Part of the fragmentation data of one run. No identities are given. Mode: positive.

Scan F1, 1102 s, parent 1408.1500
[703.683,8910 / 704.641,9999 / 705.618,1877 / 717.637,387 / 718.654,446 / 886.710,5649 / 887.706,8280 / 888.692,2092]

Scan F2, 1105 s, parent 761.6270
[373.323,464 / 416.099,657 / 504.099,370 / 523.400,319 / 526.438,759 / 548.513,546 / 578.609,676 / 620.663,867 / 621.626,1398 / 634.484,1166 / 703.719,2744 / 715.860,514 / 719.622,393 / 727.041,313 / 729.562,937 / 743.647,9999]

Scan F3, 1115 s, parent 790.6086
[184.019,1135 / 649.495,1442 / 732.539,9999]

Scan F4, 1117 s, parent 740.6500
[184.029,9999 / 185.031,2534 / 186.023,830 / 710.795,526 / 722.649,1529]

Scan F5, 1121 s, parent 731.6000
[184.073,9999 / 185.077,2644 / 186.078,1037]

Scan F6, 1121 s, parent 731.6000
[184.091,9999 / 185.087,2462 / 186.102,1111 / 682.337,1400 / 683.307,512 / 713.726,1461]

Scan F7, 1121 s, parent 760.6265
[146.982,1085 / 184.073,3156 / 185.077,594 / 537.570,311 / 577.563,9999 / 701.555,3901]

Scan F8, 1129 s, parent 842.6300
[184.084,458 / 783.610,1593 / 784.582,9999 / 804.591,1722 / 805.648,660]

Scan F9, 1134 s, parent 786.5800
[125.000,406 / 184.073,9999 / 185.077,4140 / 186.078,4238 / 187.081,860]

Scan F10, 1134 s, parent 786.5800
[184.014,9999 / 184.995,4248 / 186.011,3960 / 187.022,926 / 645.544,674 / 743.500,815]

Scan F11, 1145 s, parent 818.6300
[184.125,1708 / 759.677,3059 / 760.572,9999 / 780.633,977]

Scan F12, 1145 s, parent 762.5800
[125.000,401 / 184.073,9999 / 185.077,4267 / 186.078,4414 / 187.081,1031]

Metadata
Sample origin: Homo sapiens
MS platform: LTQ Velos ETD
Sample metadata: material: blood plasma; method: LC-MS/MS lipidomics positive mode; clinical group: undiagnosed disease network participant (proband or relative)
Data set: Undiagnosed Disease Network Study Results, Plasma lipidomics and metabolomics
